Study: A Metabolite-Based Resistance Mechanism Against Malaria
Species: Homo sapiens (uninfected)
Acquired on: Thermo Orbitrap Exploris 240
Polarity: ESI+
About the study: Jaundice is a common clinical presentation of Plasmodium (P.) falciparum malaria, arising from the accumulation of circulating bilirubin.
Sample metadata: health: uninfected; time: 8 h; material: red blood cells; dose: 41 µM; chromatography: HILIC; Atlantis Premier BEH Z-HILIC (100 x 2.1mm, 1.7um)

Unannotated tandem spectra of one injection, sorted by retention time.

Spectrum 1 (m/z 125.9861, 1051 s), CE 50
masses = { 46.187,47.312,57.702,66.682,79.432,108.045,117.567 };
heights = { 45,48,47,50,47,100,54 };

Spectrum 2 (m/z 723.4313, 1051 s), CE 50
masses = { 82.035,84.081,86.096,110.072,286.164 };
heights = { 36,58,39,100,42 };

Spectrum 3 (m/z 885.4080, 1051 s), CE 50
masses = { 94.226,110.071,120.081,129.102 };
heights = { 20,100,31,21 };

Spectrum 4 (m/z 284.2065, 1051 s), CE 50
masses = { 53.108,62.587,202.950,242.611 };
heights = { 83,100,88,70 };

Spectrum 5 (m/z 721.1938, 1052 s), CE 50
masses = { 84.081,110.071,306.829,560.819,673.417 };
heights = { 61,100,25,27,29 };

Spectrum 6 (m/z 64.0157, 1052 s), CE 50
masses = { 43.289,44.105,47.204,61.559 };
heights = { 94,100,98,98 };

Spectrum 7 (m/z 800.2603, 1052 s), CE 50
masses = { 84.081,86.096,110.071,120.081,129.102,204.004,330.854,397.963 };
heights = { 71,68,100,43,36,28,31,30 };

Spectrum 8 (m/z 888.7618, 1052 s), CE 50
masses = { 228.421,305.805,361.147,442.012 };
heights = { 100,72,85,81 };

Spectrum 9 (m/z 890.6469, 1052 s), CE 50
masses = { 540.998,654.361,713.420,767.434,795.405,806.423,867.503 };
heights = { 34,62,37,100,40,38,36 };

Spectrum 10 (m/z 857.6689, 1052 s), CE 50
masses = { 110.072,129.102,221.221,412.378,496.127,505.747,766.198,817.082 };
heights = { 81,100,47,49,46,52,46,53 };

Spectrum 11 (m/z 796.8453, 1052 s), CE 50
masses = { 654.373,655.370,726.390 };
heights = { 100,68,80 };

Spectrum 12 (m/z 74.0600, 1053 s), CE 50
masses = { 46.065 };
heights = { 100 };

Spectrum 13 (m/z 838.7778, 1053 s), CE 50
masses = { 101.212,132.355,340.645,351.468,634.819 };
heights = { 82,92,100,77,79 };

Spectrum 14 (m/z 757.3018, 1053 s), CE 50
masses = { 417.983,424.006,464.474,497.770,505.736,515.643,545.194,581.235,584.876,605.092,605.884,608.334,624.763,627.334 };
heights = { 73,74,88,86,93,87,100,79,85,74,83,77,93,88 };

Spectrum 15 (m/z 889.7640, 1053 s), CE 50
masses = { 110.071,120.080,124.094,400.059,624.056 };
heights = { 100,40,27,30,28 };

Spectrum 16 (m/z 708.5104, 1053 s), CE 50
masses = { 106.962,177.072,327.080,383.141,439.202,490.376,495.262,551.328,607.392,670.919 };
heights = { 20,21,84,71,42,18,94,100,44,25 };

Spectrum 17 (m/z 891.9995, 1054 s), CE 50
masses = { 110.071,120.081,129.102,420.002 };
heights = { 100,28,21,16 };

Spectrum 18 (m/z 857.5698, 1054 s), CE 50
masses = { 737.891 };
heights = { 100 };

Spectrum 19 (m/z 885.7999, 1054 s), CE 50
masses = { 600.793,616.510 };
heights = { 100,94 };

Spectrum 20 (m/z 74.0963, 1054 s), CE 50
masses = { 46.065,74.096 };
heights = { 12,100 };

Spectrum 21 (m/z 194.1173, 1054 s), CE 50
masses = { 58.065,107.049,135.044,194.117 };
heights = { 29,23,100,50 };

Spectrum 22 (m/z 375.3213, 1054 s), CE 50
masses = { 53.099,79.929,88.132,95.661,137.841,185.261,197.474,244.584,255.040 };
heights = { 90,87,100,95,97,99,98,95,98 };

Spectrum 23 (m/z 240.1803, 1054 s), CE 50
masses = { 51.229,55.315,57.875,58.362,112.390,216.620,228.427 };
heights = { 82,79,76,74,75,70,100 };

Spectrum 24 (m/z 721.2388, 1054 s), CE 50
masses = { 84.080,110.071,251.800,283.331 };
heights = { 82,100,85,73 };

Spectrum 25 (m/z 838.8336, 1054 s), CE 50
masses = { 93.089,96.662 };
heights = { 100,95 };

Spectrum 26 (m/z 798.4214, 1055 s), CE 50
masses = { 84.081,90.039,110.071,357.230,528.470 };
heights = { 99,64,100,72,83 };

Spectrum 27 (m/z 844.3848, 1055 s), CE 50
masses = { 110.072,111.854,120.081,709.976 };
heights = { 100,33,33,27 };

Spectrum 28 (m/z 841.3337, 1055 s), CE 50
masses = { 654.361,839.659 };
heights = { 80,100 };

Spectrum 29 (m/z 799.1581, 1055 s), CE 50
masses = { 84.081,110.072,209.103,465.277 };
heights = { 58,100,31,33 };

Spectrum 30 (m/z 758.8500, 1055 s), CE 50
masses = { 110.072,192.005,228.426,543.921 };
heights = { 65,50,100,63 };

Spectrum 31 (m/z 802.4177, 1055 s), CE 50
masses = { 118.479,124.445,404.790 };
heights = { 82,92,100 };

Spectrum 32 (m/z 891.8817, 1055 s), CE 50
masses = { 110.071,120.081,120.092,129.102,564.088,585.932,694.759 };
heights = { 100,35,34,31,31,35,35 };

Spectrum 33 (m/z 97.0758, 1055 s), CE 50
masses = { 67.514,71.334,97.076 };
heights = { 10,10,100 };

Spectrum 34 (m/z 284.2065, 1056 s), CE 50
masses = { 60.018,60.066,79.978,89.060 };
heights = { 81,87,84,100 };

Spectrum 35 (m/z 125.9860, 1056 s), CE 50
masses = { 49.844,67.127,92.004,97.555 };
heights = { 95,100,86,94 };

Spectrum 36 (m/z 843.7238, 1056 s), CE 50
masses = { 105.938,110.071,147.056,393.378,592.102 };
heights = { 29,100,29,31,29 };

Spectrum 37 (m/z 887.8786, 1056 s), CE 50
masses = { 100.848,158.249 };
heights = { 93,100 };

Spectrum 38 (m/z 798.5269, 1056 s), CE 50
masses = { 123.981,189.159,281.162,323.655,341.310 };
heights = { 84,100,78,82,80 };

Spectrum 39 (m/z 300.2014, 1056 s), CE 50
masses = { 56.911,70.897,85.887,88.931,93.102,182.237,293.800 };
heights = { 92,86,97,100,76,91,84 };

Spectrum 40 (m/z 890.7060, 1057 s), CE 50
masses = { 416.796,461.776,467.312,479.945,504.120,521.601,526.194,532.412,573.115,634.166,692.046,721.402,762.413,827.654,888.990 };
heights = { 86,90,86,94,87,97,87,94,95,87,92,100,97,89,89 };

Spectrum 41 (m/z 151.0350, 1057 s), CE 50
masses = { 45.033,68.982,100.025,128.019,141.937 };
heights = { 100,78,51,44,30 };

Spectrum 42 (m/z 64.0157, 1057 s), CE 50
masses = { 42.660,45.219 };
heights = { 100,100 };

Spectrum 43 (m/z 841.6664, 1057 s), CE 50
masses = { 442.770,820.996 };
heights = { 100,99 };

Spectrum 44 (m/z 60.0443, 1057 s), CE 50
masses = { 42.034,43.018,60.044 };
heights = { 2,39,100 };

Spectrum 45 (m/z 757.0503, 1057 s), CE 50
masses = { 84.081,110.070,146.900,245.099,264.309,377.909 };
heights = { 92,100,81,96,84,100 };

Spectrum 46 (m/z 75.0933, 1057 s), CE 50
masses = { 41.145,46.065,47.068,60.585,69.353 };
heights = { 31,100,98,21,22 };

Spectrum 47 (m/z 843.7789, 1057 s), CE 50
masses = { 94.196,106.249,110.072,208.506,228.417,596.037,804.520 };
heights = { 70,75,100,90,95,79,86 };

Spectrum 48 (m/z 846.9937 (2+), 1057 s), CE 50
masses = { 350.876,1485.826 };
heights = { 88,100 };

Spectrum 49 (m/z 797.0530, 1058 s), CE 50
masses = { 768.917,787.878 };
heights = { 100,93 };

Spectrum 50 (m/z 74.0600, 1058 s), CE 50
masses = { 46.065 };
heights = { 100 };

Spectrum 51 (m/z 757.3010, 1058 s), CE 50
masses = { 84.081,91.964,110.072,274.731,629.401 };
heights = { 100,70,78,76,73 };

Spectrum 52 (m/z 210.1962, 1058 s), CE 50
masses = { 50.083,52.444,139.122,148.773 };
heights = { 79,79,100,74 };

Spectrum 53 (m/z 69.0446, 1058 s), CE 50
masses = { 62.194,69.045 };
heights = { 14,100 };

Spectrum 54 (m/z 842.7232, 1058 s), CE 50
masses = { 92.893,95.017,126.128,183.078,203.164,234.045 };
heights = { 96,84,100,87,94,85 };

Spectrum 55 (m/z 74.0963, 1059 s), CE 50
masses = { 46.065,74.096 };
heights = { 11,100 };

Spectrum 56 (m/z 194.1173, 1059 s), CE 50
masses = { 58.065,85.915,107.049,135.044,194.118 };
heights = { 36,12,27,100,57 };

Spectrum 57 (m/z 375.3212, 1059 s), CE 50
masses = { 81.989,197.895,316.110,317.934 };
heights = { 95,92,88,100 };

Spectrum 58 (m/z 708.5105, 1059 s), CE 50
masses = { 327.077,383.139,439.202,495.265,551.331,591.167,593.575,607.393 };
heights = { 76,67,57,100,87,16,16,29 };

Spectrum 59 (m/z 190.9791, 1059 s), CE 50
masses = { 45.510,53.304,63.967,89.448,105.963,151.239 };
heights = { 30,37,32,36,100,41 };

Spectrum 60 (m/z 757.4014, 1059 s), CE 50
masses = { 81.058,205.838,314.203,342.639 };
heights = { 96,95,84,100 };

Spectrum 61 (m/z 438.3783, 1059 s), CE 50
masses = { 53.145,64.578,64.735,175.661,326.428,332.798,344.782,349.686 };
heights = { 100,73,70,92,85,79,80,97 };

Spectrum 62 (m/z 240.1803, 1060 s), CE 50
masses = { 58.562,62.786 };
heights = { 97,100 };

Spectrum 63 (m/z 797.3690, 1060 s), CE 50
masses = { 451.598 };
heights = { 100 };
